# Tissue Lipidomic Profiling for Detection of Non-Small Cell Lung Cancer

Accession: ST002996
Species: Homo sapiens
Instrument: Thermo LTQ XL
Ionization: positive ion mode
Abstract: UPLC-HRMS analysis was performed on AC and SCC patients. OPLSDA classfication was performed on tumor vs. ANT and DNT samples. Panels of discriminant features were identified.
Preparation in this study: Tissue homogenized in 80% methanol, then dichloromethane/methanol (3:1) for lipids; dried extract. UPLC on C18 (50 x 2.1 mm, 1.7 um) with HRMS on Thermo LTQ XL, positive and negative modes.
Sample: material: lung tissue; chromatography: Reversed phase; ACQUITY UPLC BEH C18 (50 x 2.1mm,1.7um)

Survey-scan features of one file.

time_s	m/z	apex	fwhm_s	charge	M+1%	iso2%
973	827.708	5.9e5	34	-	-	-
973	162.149	5.0e5	7	-	-	-
973	144.175	4.9e5	12	-	-	-
974	919.714	6.4e5	22	-	-	-
974	1033.890	6.4e5	8	-	-	-
974	505.421	5.1e5	10	-	-	-
974	144.982	5.1e5	7	-	-	-
975	903.741	1.4e6	28	-	-	-
975	878.728	1.3e6	30	-	-	-
975	526.292	1.3e6	7	-	-	-
975	949.756	1.2e6	31	1	63	-
975	869.756	1.0e6	9	-	-	-
975	893.699	9.8e5	12	1	75	-
975	851.706	8.1e5	9	-	-	-
975	444.406	8.1e5	42	-	-	-
975	605.605	7.8e5	20	-	-	-
975	947.744	7.7e5	19	-	-	-
975	875.656	6.3e5	31	-	-	-
975	846.621	5.1e5	21	-	-	-
975	995.872	4.3e5	7	-	-	-
977	530.324	2.5e6	9	1	45	-
977	1048.903	6.7e5	7	-	-	-
977	289.092	4.5e5	8	-	-	-
977	720.552	3.9e5	8	-	-	-
978	914.887	1.6e6	17	1	67	-
978	100.758	1.0e6	3	-	-	-
978	1074.920	8.5e5	14	1	88	-
978	186.044	6.9e5	21	-	-	-
978	765.642	5.8e5	57	-	-	-
978	662.571	4.0e5	10	-	-	-
979	972.893	2.2e6	10	1	65	-
979	496.339	1.4e6	14	-	-	-
979	103.426	1.2e6	6	-	-	-
979	1034.898	1.1e6	13	-	-	-
979	938.851	8.9e5	12	-	-	-
979	631.565	7.7e5	6	-	-	-
979	544.340	5.5e5	9	-	-	-
979	794.561	5.4e5	50	-	-	-
979	624.506	5.0e5	32	-	-	-
980	919.850	7.1e6	31	-	-	-
980	946.878	6.9e6	12	1	79	21
980	945.861	6.7e6	13	-	-	-
980	925.759	6.5e6	10	1	67	26
980	899.743	5.8e6	10	1	53	-
980	100.647	5.5e6	7	-	-	-
980	1081.960	2.6e6	10	1	62	18
980	888.871	2.3e6	9	1	66	29
980	935.802	2.2e6	14	1	62	-
980	100.759	1.8e6	6	-	-	-
980	100.646	1.3e6	9	-	-	-
980	103.538	9.4e5	8	-	-	-
980	337.273	6.9e5	28	-	-	-
980	101.086	6.9e5	8	-	-	-
980	226.205	5.7e5	5	-	-	-
980	195.185	5.6e5	21	-	-	-
980	929.756	5.5e5	20	-	-	-
980	187.123	4.9e5	12	-	-	-
980	163.098	4.7e5	8	-	-	-
980	291.272	4.4e5	10	-	-	-
980	101.198	3.8e5	7	-	-	-
981	956.860	7.7e6	14	1	57	-
981	920.862	7.7e6	10	1	47	-
981	982.867	4.8e6	13	1	74	26
981	893.833	4.5e6	31	1	88	-
981	1008.879	4.3e6	13	1	61	29
981	912.836	1.6e6	13	1	49	-
981	327.078	5.3e5	33	-	-	-
981	429.372	5.3e5	29	-	-	-
981	626.521	5.1e5	30	-	-	-
981	429.388	4.5e5	13	-	-	-
982	873.728	3.2e6	13	1	41	15
982	951.774	1.1e6	10	1	64	-
982	361.273	7.1e5	12	-	-	-
982	283.282	4.7e5	12	-	-	-
983	752.558	4.3e6	9	1	42	13
983	886.822	1.6e6	15	1	66	-
983	454.292	4.0e5	6	-	-	-
985	480.308	3.2e6	9	1	34	-
985	702.543	2.0e6	9	1	47	-
985	791.561	7.9e5	66	-	-	-
985	589.555	5.5e5	10	-	-	-
985	1035.901	5.2e5	13	-	-	-
985	468.390	3.8e5	10	-	-	-
986	1058.926	2.8e6	10	1	82	-
986	537.523	6.6e5	8	-	-	-
986	787.668	6.3e5	39	-	-	-
986	666.462	4.7e5	20	-	-	-
986	728.558	4.7e5	6	-	-	-
987	862.821	2.6e6	8	1	57	-
987	836.805	2.2e6	8	1	56	-
987	121.125	1.1e6	10	-	-	-
987	563.539	1.1e6	9	1	41	-
987	478.292	6.5e5	7	-	-	-
987	808.737	4.7e5	26	-	-	-
988	632.633	4.6e6	10	1	50	11
988	867.819	2.1e6	16	1	40	-
988	1028.954	1.7e6	8	1	85	35
988	810.790	6.0e5	6	-	-	-
989	760.584	4.5e5	14	-	-	-
989	1056.981	3.8e5	6	-	-	-
990	851.710	5.2e5	9	-	-	-
992	780.590	5.6e5	10	-	-	-
992	1064.936	4.7e5	8	-	-	-
992	1164.045	4.2e5	15	-	-	-
993	531.327	5.3e5	8	-	-	-
994	1058.995	6.1e5	10	-	-	-
994	940.868	4.6e5	10	-	-	-
994	964.836	4.2e5	8	-	-	-
995	958.879	4.6e6	10	1	77	27
995	937.818	1.5e6	9	1	51	-
995	916.902	9.7e5	13	1	52	-
995	914.854	5.6e5	6	1	60	-
996	911.801	3.6e6	9	1	61	-
996	984.890	3.0e6	10	1	67	25
996	927.774	1.4e6	9	1	50	-
996	101.096	1.1e6	71	-	-	-
996	100.760	1.0e6	8	-	-	-
996	974.908	7.6e5	9	1	58	-
996	100.871	6.7e5	7	-	-	-
996	103.650	4.2e5	5	-	-	-
997	885.787	6.9e6	9	1	62	19
997	922.878	2.9e6	9	1	56	26
997	901.760	2.3e6	9	1	56	-
997	948.893	1.8e6	9	1	61	-
997	1010.901	1.7e6	8	1	65	-
997	607.565	1.1e6	12	-	-	-
997	963.834	6.6e5	13	-	-	-
997	1036.915	5.2e5	15	1	81	-
999	730.574	9.4e5	6	1	32	-
999	343.124	4.2e5	17	-	-	-
1003	864.836	9.6e5	8	1	72	-
1003	565.554	5.4e5	5	-	-	-
1003	591.570	4.2e5	7	-	-	-
1008	1097.016	1.1e6	8	1	104	53
1009	986.911	2.0e6	10	1	75	25
1009	121.126	6.1e5	34	-	-	-
1009	613.570	3.9e5	22	1	63	-
1010	960.894	2.5e6	12	1	73	-
1010	1012.920	8.5e5	13	1	63	-
1011	934.878	3.2e6	8	1	65	-
1011	939.834	6.2e5	9	1	79	-
1011	965.850	5.7e5	8	1	65	-
1011	1003.014	5.5e5	7	1	79	-
1012	913.818	1.9e6	10	1	68	-
1012	1127.061	1.0e6	7	1	76	-
1012	100.984	3.9e5	8	-	-	-
1014	929.792	5.3e5	8	1	88	-
1017	1044.947	9.2e5	9	1	85	-
1018	974.910	5.4e5	10	1	59	-
1022	1014.942	3.9e5	9	1	73	-
1025	936.894	1.7e6	10	1	65	22
1025	962.910	1.3e6	12	1	80	-
1025	988.925	1.2e6	9	1	58	-
1025	1165.079	7.9e5	7	1	94	-
1025	941.850	4.5e5	7	1	63	-
1025	967.865	3.9e5	7	-	-	-
1028	444.407	3.9e5	27	-	-	-
1030	1195.124	2.1e6	8	1	86	37
1031	976.925	4.9e5	13	1	74	-
1032	950.910	7.3e5	14	1	77	-
1033	121.118	5.6e5	17	-	-	-
1038	964.925	7.2e5	10	1	62	-
1038	990.941	6.1e5	8	1	69	-
1038	570.861	4.4e5	17	-	-	-
1044	978.942	3.9e5	13	1	67	-
1068	734.569	1.3e6	5	-	-	-
1072	119.107	3.1e6	110	-	-	-
